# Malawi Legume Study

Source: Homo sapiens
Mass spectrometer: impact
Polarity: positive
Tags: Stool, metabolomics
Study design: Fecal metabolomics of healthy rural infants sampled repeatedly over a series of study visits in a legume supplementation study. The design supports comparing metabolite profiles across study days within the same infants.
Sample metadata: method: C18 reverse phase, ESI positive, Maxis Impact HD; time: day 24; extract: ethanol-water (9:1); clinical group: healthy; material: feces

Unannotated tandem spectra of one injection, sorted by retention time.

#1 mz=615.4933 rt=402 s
615.489/100
368.265/63
415.245/62
89.061/61
133.087/56
597.449/49
528.328/43
500.987/40
204.083/37
522.481/37
240.939/35
252.981/34
528.887/33
137.056/32
221.145/32
386.469/32
138.056/30
161.050/30
213.973/30
225.127/29
371.232/29
169.127/28
291.243/28
365.753/28
415.188/28
265.946/27
467.999/27
203.111/26
613.360/26
166.090/24
246.136/24
422.875/24
568.239/24
200.957/23
205.965/23
269.937/23

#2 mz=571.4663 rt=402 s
371.217/100
371.243/89
133.085/84
146.084/77
372.226/63
329.991/56
373.229/54
89.061/50
553.422/43
221.138/41
320.112/41
569.351/39
164.000/38
529.838/38
313.283/37
327.201/34
283.012/33
127.153/31
183.212/31
344.192/31
376.240/31
96.087/29
178.117/29
177.110/28
371.945/28
413.318/28
154.939/27
390.257/27
538.169/26
149.024/24
533.268/24
305.090/23
365.974/23
435.817/23
532.373/23
297.066/21

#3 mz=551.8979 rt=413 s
117.095/100
175.130/58
425.707/51
157.103/43
186.126/42
131.067/40
543.387/39
550.293/39
117.073/37
271.112/37
534.308/34
541.227/34
498.231/33
535.334/33
99.080/31
323.979/31
366.912/31
385.074/31
420.243/31
317.211/30
233.169/28
369.329/28
405.226/28
477.057/28
510.803/28
180.150/27

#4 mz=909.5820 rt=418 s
909.584/100
276.140/16
445.255/12
814.352/10
645.219/10
883.395/9
837.683/8
865.458/8
431.129/8
469.168/8
623.632/8
762.499/8
807.275/8
843.344/8
193.029/7
411.111/7
643.574/7
135.000/7
537.292/7
832.038/7
905.555/7
810.635/7
907.307/7
582.359/6
758.882/6
805.475/6
204.090/6
336.960/6
427.785/5
515.321/5
547.112/5
781.224/5
850.821/5
905.469/5

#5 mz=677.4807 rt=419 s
677.480/100
538.527/11
537.485/9
255.971/9
264.268/8
519.262/8
645.589/7
365.136/7
184.073/7
472.188/6
157.066/6
636.035/6
360.187/6
667.974/6
539.302/5
251.107/5
272.077/5
317.062/5
508.456/5
394.065/4
496.163/4
509.152/4
586.972/4
440.122/4
646.186/4
243.025/4
454.897/4
268.120/4
373.020/4
540.483/4
634.294/4
450.948/3
580.415/3

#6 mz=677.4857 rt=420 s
677.485/100
540.263/7
184.074/7
365.951/7
675.573/7
337.092/7
537.488/6
351.132/6
256.902/6
539.509/6
592.263/6
243.946/6
538.504/6
436.294/6
612.094/6
257.224/5
231.094/5
435.195/5
188.038/5
300.079/5
155.109/4
271.937/4
321.193/4
542.805/4
638.384/4
425.202/4
304.266/4
323.137/4
376.005/4
542.624/4
626.146/4
651.302/4
664.070/4
307.299/4
378.323/4
566.760/4

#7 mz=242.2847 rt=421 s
242.281/100
85.104/8
225.119/6
227.888/5
117.033/5
159.086/5
183.100/5

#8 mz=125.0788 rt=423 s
84.962/100
102.972/67
123.078/48

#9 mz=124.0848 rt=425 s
124.087/100
115.961/3

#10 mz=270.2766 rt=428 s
270.276/100
228.238/55
156.177/32
85.103/27
124.083/27
144.868/27
268.158/27
225.010/26
140.973/23
203.060/23
117.961/21
120.039/21
236.128/20

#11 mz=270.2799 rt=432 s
270.282/100
228.229/17
229.237/7
230.103/7
83.089/6
111.104/6
166.984/5
260.055/5
99.114/5
230.043/5
193.061/4
109.101/4
182.809/4

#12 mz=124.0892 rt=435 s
124.087/100
83.061/2
83.036/2
115.965/2

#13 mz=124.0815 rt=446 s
83.060/100

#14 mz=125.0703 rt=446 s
125.072/100
83.062/43
84.960/38

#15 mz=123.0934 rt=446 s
123.092/100
91.954/18
107.058/16

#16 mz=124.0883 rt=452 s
124.087/100
83.057/6

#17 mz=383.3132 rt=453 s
383.314/100
279.183/13
107.091/12
381.353/11
123.116/11
147.121/10
309.248/10
83.049/10
134.942/9
117.091/9
245.010/9
184.042/8
240.226/8
191.032/8
268.285/8
99.985/8
127.108/7
140.896/7
97.102/7
187.149/7
209.211/7
263.230/7
365.242/7
123.043/7
253.132/7
187.101/6
368.398/6
264.874/6

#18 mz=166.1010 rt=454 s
166.097/100
124.085/39
151.010/7
125.069/7
148.081/7
84.959/6
109.065/5
138.978/5
125.092/5
143.999/4

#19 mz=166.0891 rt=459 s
124.088/100
125.089/26
125.070/24
162.006/22
81.045/17
108.069/13
164.082/13
137.095/12
121.077/11

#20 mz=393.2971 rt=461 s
393.302/100
337.074/8
254.108/7
171.949/6
195.123/5
169.136/5
223.149/5
181.027/5
184.074/5
320.085/4
149.018/4
236.238/4
160.076/4
254.996/4
362.183/4
156.920/3
179.182/3
314.750/3

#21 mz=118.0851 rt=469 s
118.087/100
76.935/5

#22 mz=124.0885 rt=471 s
124.088/100
116.968/1
83.063/1

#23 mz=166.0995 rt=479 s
166.098/100
124.085/35
125.091/13
126.064/5
149.083/4
133.981/4
84.046/4
145.989/4
150.052/4
108.006/3
148.093/3

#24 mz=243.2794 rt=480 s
113.134/100
203.128/100
200.099/83
166.047/72
124.048/55
192.940/55

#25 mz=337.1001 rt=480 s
337.104/100
278.151/4
314.147/4
242.197/3
118.087/3
200.076/3
224.975/3
107.968/3
143.089/3
153.129/3
301.116/2
279.117/2
142.838/2
232.969/2
242.854/2
124.076/2
335.219/2
265.224/2
335.359/2

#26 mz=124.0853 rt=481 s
124.088/100
85.883/2
107.057/1
115.968/1
83.064/1

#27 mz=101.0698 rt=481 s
101.071/100
89.497/7

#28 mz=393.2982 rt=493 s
393.297/100
149.022/82
167.034/29
132.992/12
113.132/11
150.028/11
184.072/10
373.918/10
121.033/9
295.167/9
97.103/9
390.949/6
389.456/5
281.095/5
377.256/5

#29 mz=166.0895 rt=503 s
124.088/100
123.091/16
125.071/11
148.075/8
84.087/5
149.109/5

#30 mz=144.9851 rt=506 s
121.966/100
131.965/13
104.047/10
85.039/5
133.961/4

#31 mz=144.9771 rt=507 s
121.966/100
131.962/12
85.040/8
104.044/7
135.975/5
123.961/5
104.030/4
116.069/4

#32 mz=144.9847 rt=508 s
121.965/100
144.983/46
131.964/12
123.964/6
122.959/5
120.965/4

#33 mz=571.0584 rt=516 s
571.052/100
568.562/21
487.317/18
233.184/15
205.158/13
566.187/10
474.331/10
184.888/10
551.711/10
355.933/9
135.115/9
406.846/9
525.328/9
187.101/8
239.132/8
263.147/8
215.124/8
244.156/8
259.163/8
244.846/7
400.758/7
300.264/7
365.113/7
87.045/7
146.919/7
190.896/7
183.108/7
257.960/7
327.080/6
367.008/6
489.340/6

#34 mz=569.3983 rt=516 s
81.031/100
284.815/70
410.284/65
352.790/59
562.742/48
156.094/43
454.342/42
566.565/42
190.026/41
567.255/41
567.629/39
186.127/38
551.020/38
223.887/36
448.292/36
115.078/35
117.094/33
342.213/33
313.086/32
326.758/32
446.789/32
484.262/32
273.174/30
283.276/30
286.998/30
492.981/30
544.983/30
567.417/30
567.458/30
133.082/29
163.039/29
475.383/29
190.900/28
300.296/28
566.434/28

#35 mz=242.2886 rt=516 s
242.288/100
85.104/13
176.984/7
161.067/5

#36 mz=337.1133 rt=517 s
270.876/100
319.030/82
322.317/66
277.135/63
195.064/61
296.276/58
335.220/55
185.098/50
221.153/50
253.123/50
295.162/50

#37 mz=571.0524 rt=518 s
571.053/100
568.568/10
81.030/6
184.889/5
244.164/4
429.283/4
200.944/4
302.225/3
496.832/3
556.284/3
568.440/3
214.133/3
267.117/3
383.935/3
406.314/3
188.988/3
560.932/3
283.285/3
284.809/3
303.829/3
331.190/3
445.291/3
547.336/3
568.927/3

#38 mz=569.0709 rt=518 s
117.092/100
282.282/72
81.033/65
310.311/62
233.177/61
226.951/55
175.130/48
331.223/43
561.340/41
494.156/38
186.124/33
351.734/31
553.383/30
323.036/29
126.099/28
208.118/28
443.154/28
525.856/28
561.754/27
163.151/26
184.893/26
206.879/26
185.092/25
352.793/25
264.266/24
285.818/24
302.825/24
383.283/24
518.848/24
526.832/24
543.137/24
294.940/23
522.963/23

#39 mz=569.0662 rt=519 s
117.095/100
175.133/86
305.874/72
352.795/61
510.600/58
184.899/51
361.881/46
282.276/44
328.322/44
267.183/43
561.740/43
139.073/42
313.200/42
247.828/41
80.951/38
186.123/38
302.201/38
215.148/37
180.095/35
461.368/35
554.877/35
566.333/35
284.812/34
222.131/33

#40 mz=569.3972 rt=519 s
244.161/100
81.034/81
282.292/69
233.178/60
352.799/59
342.722/46
286.808/42
117.092/40
139.071/39
186.119/39
352.828/39
389.268/37
429.265/35
284.814/34
351.231/34
80.954/33
195.113/33
247.900/33
157.041/32
286.856/32
566.576/32
477.043/31
